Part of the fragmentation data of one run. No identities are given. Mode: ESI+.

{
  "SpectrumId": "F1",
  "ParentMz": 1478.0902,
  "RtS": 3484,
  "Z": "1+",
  "peak_list": [[364.3740, 200], [390.4689, 150], [585.7413, 48], [611.8325, 95], [718.8521, 124], [720.9243, 83], [725.7797, 53], [726.8676, 562], [732.9286, 143], [733.8716, 70], [734.8818, 271], [744.8589, 306], [745.8674, 107], [746.9144, 154], [748.9067, 88], [752.7428, 1000], [758.8569, 111], [760.8567, 142], [949.3015, 77], [975.0397, 317], [1337.5115, 42], [1419.3556, 45]]
}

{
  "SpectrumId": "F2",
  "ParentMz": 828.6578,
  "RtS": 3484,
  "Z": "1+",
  "peak_list": [[184.2348, 314], [185.2093, 41], [561.5918, 37], [587.8091, 101], [605.8361, 38], [629.8005, 134], [631.8489, 42], [643.9121, 1000], [644.6703, 32], [645.7876, 40], [687.0485, 39], [687.8606, 417], [707.7472, 164], [716.9379, 67], [730.9865, 38], [740.9598, 33], [741.9565, 92], [769.1514, 65], [770.0013, 209], [770.8098, 897], [810.8590, 562], [811.9164, 75]]
}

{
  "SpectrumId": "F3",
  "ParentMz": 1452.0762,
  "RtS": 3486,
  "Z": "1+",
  "peak_list": [[364.3784, 307], [365.4243, 161], [585.7725, 73], [586.8107, 80], [587.6694, 42], [708.8408, 52], [709.8075, 100], [720.8483, 76], [726.6971, 491], [727.7532, 1000], [728.8091, 550], [732.9619, 31], [734.9039, 50], [949.1675, 77], [950.1122, 140], [951.0504, 185], [1313.4863, 34]]
}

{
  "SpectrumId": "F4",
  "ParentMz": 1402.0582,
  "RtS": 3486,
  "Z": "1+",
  "peak_list": [[364.4440, 437], [535.8040, 123], [585.8151, 124], [658.8109, 32], [676.7960, 438], [708.7681, 58], [726.1295, 201], [726.7825, 1000], [746.2386, 34], [746.9617, 69], [899.0863, 204], [948.9326, 181]]
}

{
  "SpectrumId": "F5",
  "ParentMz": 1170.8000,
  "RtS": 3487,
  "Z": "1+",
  "peak_list": [[299.3520, 337], [540.5681, 484], [566.4730, 348], [595.6203, 904], [609.5430, 396], [666.9462, 503], [671.3052, 316], [684.8104, 373], [730.6968, 465], [744.8525, 519], [745.8527, 969], [788.1101, 392], [789.1499, 341], [801.7539, 340], [813.7798, 385], [832.1692, 461], [847.1525, 452], [904.7816, 396], [969.4702, 449], [982.1722, 506], [1009.0857, 1000], [1111.4995, 379]]
}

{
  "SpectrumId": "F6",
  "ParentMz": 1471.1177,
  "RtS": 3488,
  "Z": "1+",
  "peak_list": [[366.2155, 68], [587.7307, 124], [603.7336, 674], [604.7164, 973], [605.7900, 558], [629.8499, 1000], [702.8566, 151], [726.7695, 355], [727.9779, 317], [728.8524, 417], [744.9130, 916], [745.8688, 837], [746.8656, 938], [770.8655, 779], [795.8796, 51], [803.1096, 56], [967.2373, 148], [968.1078, 187], [969.1431, 169], [1019.1714, 120], [1270.2136, 104], [1331.5472, 65]]
}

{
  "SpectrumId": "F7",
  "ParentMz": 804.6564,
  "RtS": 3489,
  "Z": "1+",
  "peak_list": [[184.0730, 1000], [185.0763, 174], [186.0778, 137], [196.0117, 59], [325.8587, 65], [428.7554, 54], [431.3867, 59], [545.8751, 51], [578.5579, 58], [733.8164, 64], [773.7419, 55], [783.2152, 55]]
}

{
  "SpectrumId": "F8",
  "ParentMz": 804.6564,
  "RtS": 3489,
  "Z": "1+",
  "peak_list": [[606.8768, 44], [620.7595, 187], [663.9059, 106], [664.8116, 1000], [744.4686, 50], [747.8936, 42], [788.0304, 38]]
}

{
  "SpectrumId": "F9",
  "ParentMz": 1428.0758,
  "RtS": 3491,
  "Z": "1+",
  "peak_list": [[363.4505, 95], [364.4420, 276], [390.4506, 102], [486.5098, 32], [561.7310, 116], [585.8267, 96], [702.1102, 37], [702.7376, 419], [708.7771, 36], [725.9624, 42], [726.7747, 1000], [752.8071, 135], [925.1779, 136], [949.0593, 118], [975.2347, 114]]
}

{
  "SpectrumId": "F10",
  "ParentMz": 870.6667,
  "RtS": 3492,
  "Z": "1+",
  "peak_list": [[184.0909, 117], [615.8206, 42], [685.0057, 35], [685.8215, 1000], [686.4772, 42], [687.7770, 31], [812.1849, 59], [812.8728, 237], [852.9504, 85]]
}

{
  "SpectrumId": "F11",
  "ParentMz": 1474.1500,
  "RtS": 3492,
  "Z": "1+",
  "peak_list": [[604.8282, 64], [605.8663, 80], [629.8204, 544], [630.7551, 1000], [631.8596, 560], [655.8075, 80], [702.9640, 129], [703.8370, 177], [704.8495, 59], [705.7238, 58], [728.9813, 74], [730.7999, 68], [746.9464, 154], [747.9412, 79], [748.8119, 378], [752.8319, 72], [770.7135, 710], [771.8840, 759], [772.9711, 514], [994.2363, 79], [1020.2859, 69], [1021.0839, 133]]
}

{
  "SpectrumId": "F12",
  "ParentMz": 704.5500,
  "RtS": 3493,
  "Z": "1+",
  "peak_list": [[95.0855, 54], [97.1012, 45], [109.1010, 44], [184.0730, 283], [266.2823, 56], [267.2861, 67], [313.2734, 346], [314.2765, 490], [315.2794, 262], [339.2891, 573], [340.2925, 1000], [341.2951, 663], [364.2610, 70], [365.2637, 132], [366.2661, 73], [390.2743, 33], [391.2775, 70], [392.2815, 32]]
}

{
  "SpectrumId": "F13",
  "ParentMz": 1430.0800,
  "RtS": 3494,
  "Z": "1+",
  "peak_list": [[364.4111, 377], [365.4276, 311], [391.4575, 81], [562.7190, 80], [563.8856, 59], [585.8386, 71], [586.9072, 175], [702.7469, 297], [703.8083, 668], [704.8729, 276], [726.7675, 585], [727.7845, 1000], [728.8431, 604], [753.7810, 65], [754.8909, 80], [925.0852, 106], [926.1558, 204], [927.0614, 129], [950.1567, 125], [951.0139, 90], [976.0795, 63], [977.2018, 93]]
}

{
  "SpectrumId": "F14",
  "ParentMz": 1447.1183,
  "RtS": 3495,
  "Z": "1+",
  "peak_list": [[364.4364, 154], [504.4960, 67], [603.9201, 619], [604.7719, 1000], [605.8369, 568], [630.8215, 96], [631.8341, 74], [702.8743, 244], [703.7565, 308], [704.9186, 179], [744.9225, 691], [745.8581, 636], [746.8454, 992], [747.8327, 94], [771.0010, 104], [771.8473, 100], [772.8627, 108], [813.0037, 65], [839.0054, 124], [968.1863, 144], [968.9572, 172], [995.1602, 96]]
}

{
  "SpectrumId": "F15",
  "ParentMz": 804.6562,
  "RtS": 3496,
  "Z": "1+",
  "peak_list": [[184.2056, 94], [605.7467, 119], [619.8150, 352], [663.8220, 1000], [686.6530, 41], [745.8589, 98], [746.9219, 81], [770.0421, 32], [772.9332, 50], [786.9015, 60], [787.7089, 44], [788.7224, 45]]
}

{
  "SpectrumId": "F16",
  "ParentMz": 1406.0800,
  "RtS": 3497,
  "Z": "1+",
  "peak_list": [[365.4337, 162], [366.3603, 81], [390.4465, 166], [392.3693, 48], [561.7825, 139], [562.8468, 107], [563.7777, 47], [685.8710, 77], [702.7645, 716], [703.7823, 1000], [704.7777, 583], [839.0447, 58], [925.8564, 260], [927.0771, 207], [952.2795, 93], [953.1715, 77]]
}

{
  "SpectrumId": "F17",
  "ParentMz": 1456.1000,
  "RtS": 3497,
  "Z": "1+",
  "peak_list": [[364.4264, 172], [390.3940, 314], [391.4394, 116], [392.3570, 47], [561.6378, 47], [562.8027, 42], [611.7799, 75], [612.8817, 80], [613.8556, 67], [702.6949, 176], [703.7411, 247], [704.8553, 199], [734.8180, 64], [735.8839, 43], [752.8263, 479], [753.8054, 1000], [754.7920, 625], [952.1370, 96], [953.1676, 97], [975.0846, 34], [976.1138, 75], [977.1558, 142]]
}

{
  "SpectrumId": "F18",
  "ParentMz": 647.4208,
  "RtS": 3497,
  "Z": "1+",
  "peak_list": [[479.2321, 93], [535.2962, 642], [591.3593, 1000], [647.4217, 691]]
}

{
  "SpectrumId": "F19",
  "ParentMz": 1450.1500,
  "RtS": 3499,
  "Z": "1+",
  "peak_list": [[505.5190, 87], [562.8055, 175], [592.0226, 109], [604.8022, 283], [605.7196, 116], [606.6599, 166], [607.8409, 291], [703.8495, 280], [704.9673, 202], [718.2927, 135], [720.9332, 108], [724.7843, 202], [744.5851, 84], [745.9376, 158], [746.8906, 361], [747.8741, 284], [748.8754, 1000], [796.8768, 142], [812.9635, 282], [814.5137, 124], [927.9457, 125], [1435.8176, 99]]
}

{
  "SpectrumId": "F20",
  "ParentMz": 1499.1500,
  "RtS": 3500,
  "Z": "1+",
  "peak_list": [[364.4153, 50], [604.9146, 44], [630.8384, 39], [655.8479, 806], [656.8016, 809], [702.8309, 112], [703.9116, 96], [746.9702, 100], [747.8834, 117], [753.9132, 52], [754.8304, 36], [796.8095, 1000], [797.9407, 717], [799.0151, 65], [832.8999, 32], [1019.9883, 117], [1045.9753, 48]]
}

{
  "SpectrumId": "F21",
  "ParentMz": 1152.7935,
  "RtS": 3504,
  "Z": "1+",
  "peak_list": [[309.3568, 460], [385.4407, 119], [567.4894, 146], [569.2452, 829], [604.9126, 252], [615.6680, 112], [642.9120, 318], [666.8682, 840], [667.9233, 200], [691.6072, 95], [792.9565, 233], [880.9540, 133], [889.2758, 195], [975.5728, 267], [991.1676, 223], [1015.1072, 104], [1036.7704, 96], [1062.6072, 78], [1066.3429, 76], [1098.4408, 102], [1135.1707, 1000], [1136.3467, 102]]
}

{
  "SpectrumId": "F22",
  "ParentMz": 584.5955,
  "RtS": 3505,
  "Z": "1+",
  "peak_list": [[408.6913, 32], [413.4806, 44], [440.6672, 72], [454.7963, 57], [468.7023, 41], [482.8109, 36], [496.7509, 48], [510.8005, 45], [524.7731, 61], [529.6104, 151], [538.7886, 60], [548.8239, 36], [550.8350, 61], [565.8534, 41], [566.8251, 1000], [567.7968, 47]]
}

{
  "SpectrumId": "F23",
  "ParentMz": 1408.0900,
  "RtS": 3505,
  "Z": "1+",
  "peak_list": [[364.4077, 245], [366.4026, 205], [367.4254, 62], [562.8306, 69], [563.7744, 197], [564.7103, 121], [565.6865, 68], [685.8050, 42], [686.9067, 86], [702.8389, 236], [703.7784, 941], [704.8123, 1000], [705.8839, 851], [706.8026, 309], [791.0411, 40], [838.9246, 127], [839.9113, 154], [840.9558, 56], [926.9473, 535], [928.0627, 521], [929.1788, 250], [1267.3914, 48]]
}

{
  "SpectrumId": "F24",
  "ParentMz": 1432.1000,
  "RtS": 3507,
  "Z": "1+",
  "peak_list": [[390.4383, 496], [462.4101, 40], [463.4695, 66], [561.7385, 63], [562.8283, 116], [563.8345, 38], [587.8458, 122], [588.8605, 154], [589.8258, 77], [684.6294, 41], [685.8407, 104], [702.7548, 459], [703.8419, 555], [704.7671, 251], [711.9443, 76], [712.8795, 45], [728.7845, 504], [729.8113, 1000], [730.8090, 698], [951.2323, 170], [952.1208, 357], [953.0742, 412]]
}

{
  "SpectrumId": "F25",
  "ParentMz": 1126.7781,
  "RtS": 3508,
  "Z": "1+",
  "peak_list": [[314.2473, 288], [425.5214, 425], [490.2608, 213], [499.9514, 258], [576.4337, 431], [604.8161, 594], [640.9384, 1000], [732.2065, 215], [757.2565, 193], [765.8838, 226], [767.1155, 274], [788.8547, 403], [803.0551, 344], [804.1049, 388], [843.7727, 243], [864.1643, 292], [880.0486, 416], [905.1301, 209], [931.1937, 214], [965.1345, 605], [1037.9032, 342], [1109.4153, 644]]
}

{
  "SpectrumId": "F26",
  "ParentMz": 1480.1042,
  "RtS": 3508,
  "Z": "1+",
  "peak_list": [[339.3417, 53], [390.4081, 517], [587.8041, 102], [611.7531, 105], [637.8781, 42], [702.7607, 73], [720.8552, 168], [728.1985, 68], [728.8492, 552], [732.9105, 59], [733.7822, 97], [734.7639, 286], [746.8995, 435], [747.8347, 159], [748.9102, 79], [752.7423, 1000], [760.8431, 181], [778.7365, 291], [977.0885, 167], [1000.5188, 58], [1001.2585, 138], [1421.4722, 54]]
}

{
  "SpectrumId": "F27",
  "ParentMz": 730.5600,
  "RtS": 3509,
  "peak_list": [[184.0732, 263], [339.2893, 625], [340.2927, 1000], [341.2954, 572], [390.2765, 90], [391.2799, 151], [392.2834, 90]]
}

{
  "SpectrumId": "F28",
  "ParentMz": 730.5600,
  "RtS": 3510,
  "peak_list": [[339.3972, 152], [340.3869, 205], [390.4042, 795], [391.3952, 1000], [392.4031, 370], [561.7698, 30], [711.7761, 256], [712.7341, 198]]
}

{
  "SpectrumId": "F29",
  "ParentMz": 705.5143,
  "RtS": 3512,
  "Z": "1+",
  "peak_list": [[184.0729, 1000], [340.2921, 121], [341.2950, 132], [342.2978, 80]]
}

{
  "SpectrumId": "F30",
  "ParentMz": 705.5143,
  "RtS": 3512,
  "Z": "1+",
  "peak_list": [[184.1423, 211], [340.3988, 183], [343.4023, 88], [364.4112, 354], [365.4122, 886], [366.3997, 1000], [367.3884, 571], [368.3971, 189], [394.4540, 35], [563.7177, 93], [564.7391, 309], [565.7390, 791], [647.4650, 53], [648.6572, 54], [649.7305, 103], [650.7806, 86], [661.6498, 213], [687.2455, 65], [687.8564, 303], [688.7507, 270], [689.9132, 39]]
}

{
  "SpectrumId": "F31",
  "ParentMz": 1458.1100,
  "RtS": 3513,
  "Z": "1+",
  "peak_list": [[391.3728, 317], [392.4065, 34], [587.8531, 118], [588.7165, 130], [589.8365, 58], [711.7794, 56], [712.8002, 33], [727.7969, 45], [728.7769, 649], [729.8045, 1000], [730.7841, 578], [755.8356, 35], [756.8260, 41], [977.3126, 71], [978.1627, 173], [979.1233, 313]]
}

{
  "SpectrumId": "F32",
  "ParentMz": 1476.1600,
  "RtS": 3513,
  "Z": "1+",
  "peak_list": [[590.7208, 142], [629.9666, 353], [630.8442, 765], [631.7944, 968], [632.8593, 927], [704.7839, 270], [705.9252, 158], [706.9296, 187], [730.8152, 154], [744.8124, 383], [746.9125, 384], [747.8533, 249], [770.8967, 455], [771.8522, 694], [772.8604, 885], [773.7413, 398], [774.8488, 1000], [873.7374, 157], [995.9214, 292], [997.1211, 161], [1332.7185, 151], [1426.4622, 394]]
}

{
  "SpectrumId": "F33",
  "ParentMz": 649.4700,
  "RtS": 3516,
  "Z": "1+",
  "peak_list": [[536.5383, 36], [537.5237, 82], [592.6526, 303], [593.5801, 1000], [594.2708, 62], [630.8239, 53], [631.8305, 39]]
}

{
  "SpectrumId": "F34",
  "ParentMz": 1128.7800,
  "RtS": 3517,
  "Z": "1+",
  "peak_list": [[223.2355, 368], [577.9761, 370], [582.9576, 215], [605.8411, 447], [614.9249, 217], [641.8248, 236], [650.6882, 264], [716.1752, 223], [725.2087, 334], [759.3268, 446], [769.6877, 256], [787.0306, 256], [804.1045, 271], [847.1039, 283], [872.9552, 346], [945.2030, 324], [966.2155, 219], [967.1461, 1000], [1017.2728, 391], [1069.4465, 222], [1072.1295, 500], [1111.4492, 971]]
}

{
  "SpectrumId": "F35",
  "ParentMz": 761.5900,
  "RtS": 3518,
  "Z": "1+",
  "peak_list": [[184.1264, 1000], [185.1114, 209], [186.1122, 40], [703.7284, 108], [743.8450, 93]]
}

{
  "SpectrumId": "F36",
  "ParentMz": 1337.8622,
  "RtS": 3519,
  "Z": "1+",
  "peak_list": [[566.8138, 45], [581.0122, 30], [596.6430, 40], [631.0193, 39], [770.8540, 355], [771.8640, 196], [772.8662, 1000], [1175.2124, 67], [1176.7435, 49], [1301.8297, 33], [1306.1139, 36]]
}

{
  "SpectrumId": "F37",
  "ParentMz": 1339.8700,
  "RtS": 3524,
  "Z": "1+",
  "peak_list": [[567.9119, 36], [568.8208, 57], [770.9514, 108], [771.9091, 184], [772.8473, 1000], [773.9026, 364], [774.9238, 158], [779.9401, 37], [788.7509, 36], [800.9485, 33], [875.0334, 34], [1178.1030, 53]]
}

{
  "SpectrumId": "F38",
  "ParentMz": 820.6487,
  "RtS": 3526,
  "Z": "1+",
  "peak_list": [[104.1070, 80], [184.0730, 1000], [246.0890, 39], [255.2315, 288], [283.2630, 298], [311.2942, 255], [820.6401, 49]]
}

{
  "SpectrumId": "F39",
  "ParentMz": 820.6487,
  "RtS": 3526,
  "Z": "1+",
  "peak_list": [[184.1368, 562], [246.2180, 53], [255.2988, 532], [283.3317, 836], [540.3237, 35], [554.7972, 36], [633.7417, 107], [634.9218, 160], [635.7690, 773], [679.1699, 49], [679.7844, 1000], [680.7899, 36], [722.1284, 35], [760.9152, 83], [761.8749, 137], [762.8502, 333], [764.6615, 36], [777.8837, 113], [786.7156, 38], [790.6591, 40], [802.9222, 905], [803.9169, 130]]
}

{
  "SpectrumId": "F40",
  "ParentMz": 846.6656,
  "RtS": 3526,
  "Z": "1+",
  "peak_list": [[104.1069, 454], [120.9771, 31], [184.0729, 1000], [260.1043, 39], [262.1199, 39], [283.2653, 40], [309.2798, 32], [661.6009, 44], [846.6540, 254]]
}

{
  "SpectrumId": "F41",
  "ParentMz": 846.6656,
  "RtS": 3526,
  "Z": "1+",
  "peak_list": [[184.2224, 110], [659.9216, 183], [660.8873, 261], [661.8212, 1000], [705.8646, 56], [787.9740, 41], [788.9047, 258], [828.9364, 208]]
}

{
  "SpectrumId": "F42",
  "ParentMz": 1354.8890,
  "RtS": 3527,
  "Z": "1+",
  "peak_list": [[566.8770, 109], [567.8729, 51], [584.8435, 83], [746.8718, 167], [770.9080, 386], [771.9479, 246], [772.9257, 61], [786.8573, 174], [787.9253, 226], [788.9060, 1000], [789.8846, 409], [823.9803, 32], [1237.3608, 36]]
}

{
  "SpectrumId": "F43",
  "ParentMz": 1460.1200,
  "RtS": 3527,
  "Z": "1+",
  "peak_list": [[544.0707, 37], [570.8459, 40], [587.9598, 54], [588.9347, 271], [589.8245, 274], [591.1498, 93], [591.7865, 176], [617.5760, 48], [728.8713, 218], [729.9259, 880], [730.7993, 1000], [731.7623, 838], [732.8812, 382], [743.1215, 37], [746.8726, 36], [758.8870, 39], [788.8823, 40], [978.2084, 128], [979.1086, 239], [980.1847, 198], [981.1709, 156], [1267.7379, 53]]
}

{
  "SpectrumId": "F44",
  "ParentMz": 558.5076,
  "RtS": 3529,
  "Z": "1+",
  "peak_list": [[219.1670, 112], [285.3253, 655], [313.3895, 545], [427.6821, 34], [440.6532, 83], [441.7162, 90], [502.6652, 77], [522.8662, 31], [523.6559, 1000], [539.6602, 382], [540.8307, 534], [541.6448, 743]]
}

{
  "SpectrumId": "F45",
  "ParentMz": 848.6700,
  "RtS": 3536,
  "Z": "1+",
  "peak_list": [[184.1610, 848], [184.9737, 248], [262.2791, 186], [283.7069, 125], [510.7080, 113], [561.8996, 115], [564.5703, 82], [605.8125, 81], [663.8458, 334], [665.9388, 134], [707.5931, 152], [724.9100, 79], [763.8945, 154], [786.0374, 138], [788.9038, 271], [789.8402, 942], [790.9666, 669], [817.0349, 75], [830.9081, 1000], [831.9880, 203], [833.8661, 85], [836.0347, 98]]
}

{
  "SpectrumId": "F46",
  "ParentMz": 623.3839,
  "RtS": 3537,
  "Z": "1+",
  "peak_list": [[455.1976, 232], [511.2603, 1000], [567.3225, 278]]
}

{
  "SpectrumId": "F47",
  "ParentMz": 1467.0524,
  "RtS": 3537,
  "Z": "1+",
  "peak_list": [[121.0991, 53], [156.9747, 57], [184.0728, 1000], [246.8300, 63], [266.1164, 62], [293.9254, 54], [606.2655, 59], [656.3571, 60], [739.7678, 56], [810.9346, 67], [965.3593, 55], [1074.4180, 56], [1150.8711, 60], [1185.4324, 59], [1233.5505, 81], [1268.4293, 143], [1297.0973, 157], [1309.1975, 65], [1309.6151, 57], [1316.6013, 61], [1405.0312, 56], [1460.3152, 59]]
}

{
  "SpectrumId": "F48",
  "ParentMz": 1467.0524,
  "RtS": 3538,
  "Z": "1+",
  "peak_list": [[719.9766, 215], [720.9268, 1000], [721.9224, 479], [734.8969, 161], [739.8657, 226], [746.9474, 984], [747.8926, 752], [748.9100, 173], [760.8667, 333], [762.9387, 156], [764.7036, 130], [775.8339, 120], [879.8817, 120], [987.7130, 178], [1130.2119, 133], [1215.6497, 167], [1384.0276, 119], [1408.3691, 124], [1408.9724, 334], [1448.5836, 166], [1456.1613, 190], [1457.4141, 167]]
}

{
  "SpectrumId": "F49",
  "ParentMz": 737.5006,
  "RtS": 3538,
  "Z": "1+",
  "peak_list": [[184.0731, 1000], [185.0768, 308], [186.0778, 202], [292.3000, 66], [368.3511, 145], [381.7722, 32], [588.5051, 31]]
}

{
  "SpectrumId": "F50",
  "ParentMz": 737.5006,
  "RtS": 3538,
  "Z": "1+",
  "peak_list": [[184.1496, 1000], [185.1058, 279], [186.0276, 292], [384.6594, 66], [583.8342, 55], [590.8032, 197], [595.9685, 69], [596.7354, 232], [611.9176, 92], [612.8405, 335], [613.7056, 89], [624.6902, 120], [673.9852, 59], [676.8590, 106], [677.9401, 122], [679.8058, 160], [680.8713, 82], [681.8220, 293], [692.0128, 89], [702.9996, 53], [718.8961, 308], [719.9261, 573]]
}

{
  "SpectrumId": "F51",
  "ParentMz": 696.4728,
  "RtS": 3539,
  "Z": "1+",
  "peak_list": [[493.8712, 76], [523.7945, 65], [549.7457, 74], [551.7745, 272], [565.8555, 104], [568.8843, 73], [584.9034, 78], [585.8277, 123], [607.9136, 66], [622.7567, 69], [623.7235, 169], [633.8667, 92], [634.9195, 74], [636.8043, 81], [637.9254, 68], [638.8780, 82], [639.7206, 87], [640.5851, 208], [677.9245, 356], [678.9179, 933], [679.7074, 1000], [681.0513, 78]]
}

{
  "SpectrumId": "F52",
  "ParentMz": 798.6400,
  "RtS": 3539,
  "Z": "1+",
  "peak_list": [[184.1720, 663], [185.1570, 31], [655.7881, 58], [656.8242, 116], [657.8367, 1000]]
}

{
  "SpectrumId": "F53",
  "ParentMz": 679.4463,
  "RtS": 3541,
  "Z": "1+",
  "peak_list": [[323.3948, 87], [538.8057, 136], [566.5510, 51], [567.6385, 76], [621.7280, 96], [622.6169, 454], [623.5935, 1000], [633.9097, 53], [660.8460, 90], [661.8638, 229], [662.7145, 46]]
}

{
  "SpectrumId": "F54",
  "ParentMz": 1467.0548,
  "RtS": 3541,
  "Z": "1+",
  "peak_list": [[364.3466, 169], [378.7647, 260], [702.8762, 123], [718.8492, 103], [728.8848, 536], [729.9009, 262], [730.8948, 143], [740.8220, 472], [741.9388, 1000], [747.8020, 107], [748.9732, 145], [762.8607, 102], [812.9150, 119], [815.0787, 271], [816.0034, 224], [905.0254, 120], [951.8994, 99], [963.9418, 117], [1341.6379, 94], [1425.2638, 115], [1441.1934, 124], [1451.2740, 127]]
}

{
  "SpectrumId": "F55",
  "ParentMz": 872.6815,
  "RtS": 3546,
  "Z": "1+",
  "peak_list": [[184.1329, 90], [262.1237, 48], [588.5515, 31], [627.8481, 40], [685.8561, 77], [686.9463, 118], [687.8584, 1000], [760.0745, 61], [785.8206, 53], [813.8683, 45], [814.9248, 498], [838.0688, 40], [854.8430, 172]]
}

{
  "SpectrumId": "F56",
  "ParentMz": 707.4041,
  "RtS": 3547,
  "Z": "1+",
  "peak_list": [[184.1011, 258], [322.1127, 443], [323.1715, 138], [441.4503, 101], [467.5030, 83], [520.5460, 51], [575.7324, 55], [587.7642, 169], [588.7668, 70], [609.7919, 431], [610.7299, 251], [644.9135, 47], [645.9178, 80], [651.1929, 63], [651.8337, 105], [652.8433, 100], [662.5905, 52], [663.6604, 320], [664.9332, 53], [689.7416, 262], [690.7197, 731], [691.6268, 1000]]
}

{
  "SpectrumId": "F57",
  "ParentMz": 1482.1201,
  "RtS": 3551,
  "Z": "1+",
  "peak_list": [[364.3812, 65], [390.3725, 380], [587.7161, 101], [613.7610, 98], [710.8422, 40], [719.9415, 35], [721.0771, 31], [728.7645, 471], [729.8236, 53], [730.7830, 43], [736.8525, 53], [752.6049, 41], [754.7203, 1000], [755.4160, 49], [762.9026, 35], [976.5514, 50], [977.2290, 241], [1003.2522, 84]]
}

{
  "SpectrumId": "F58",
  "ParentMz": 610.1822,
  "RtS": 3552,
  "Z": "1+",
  "peak_list": [[149.0447, 149], [167.0552, 55], [221.0838, 249], [239.0945, 167], [281.0508, 112], [285.0093, 286], [299.0614, 224], [344.9757, 51], [355.0694, 1000], [400.9843, 96], [415.0361, 102], [418.9950, 82]]
}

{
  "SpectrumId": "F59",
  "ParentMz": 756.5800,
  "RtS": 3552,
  "peak_list": [[146.9814, 36], [184.0730, 585], [292.2985, 50], [293.3020, 34], [365.3040, 519], [366.3080, 1000], [367.3113, 572], [390.2768, 77], [391.2800, 147], [392.2807, 96], [738.5610, 42], [756.5892, 36]]
}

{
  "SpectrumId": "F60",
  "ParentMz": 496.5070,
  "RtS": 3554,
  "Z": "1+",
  "peak_list": [[123.1435, 107], [172.1383, 39], [184.1981, 67], [185.2300, 71], [191.2268, 44], [243.2959, 34], [384.3411, 42], [403.6775, 42], [422.6680, 241], [439.4003, 135], [440.3623, 943], [441.3380, 109], [443.7015, 234], [460.8150, 165], [462.6636, 36], [466.7816, 105], [477.7276, 102], [478.6813, 1000], [480.5733, 55]]
}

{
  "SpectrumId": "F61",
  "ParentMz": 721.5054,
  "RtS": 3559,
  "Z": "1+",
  "peak_list": [[184.1696, 1000], [185.2132, 132], [186.1822, 87], [422.2116, 31], [483.5780, 38], [510.7977, 33], [580.8119, 353], [581.8046, 392], [607.6863, 79], [659.8300, 58], [663.1676, 70], [663.8064, 735], [664.7892, 60], [665.9321, 37], [666.6964, 33], [679.7246, 33], [680.8453, 45], [703.8765, 72], [705.0740, 78], [705.9252, 118]]
}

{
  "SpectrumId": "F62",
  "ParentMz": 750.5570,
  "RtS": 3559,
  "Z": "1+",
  "peak_list": [[390.3696, 33], [485.4571, 47], [587.7952, 37], [607.8004, 57], [609.7667, 140], [627.8185, 38], [663.5986, 219], [707.6930, 1000], [732.9004, 34]]
}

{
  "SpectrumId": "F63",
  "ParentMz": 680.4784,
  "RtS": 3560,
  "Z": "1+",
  "peak_list": [[191.0107, 34], [399.4597, 44], [550.9736, 31], [564.8985, 31], [566.9012, 37], [583.6879, 68], [624.8304, 34], [625.7196, 229], [662.9792, 184], [664.0351, 596], [664.6849, 1000], [666.4459, 33]]
}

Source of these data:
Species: Homo sapiens
Instrument: LTQ Orbitrap Velos
This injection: time: 48 h; method: lipidomics LC-MS/MS positive mode, HSS T3 column, LTQ Orbitrap Velos; treatment: icMERS-CoV infection; material: primary human airway epithelial cells
Dataset: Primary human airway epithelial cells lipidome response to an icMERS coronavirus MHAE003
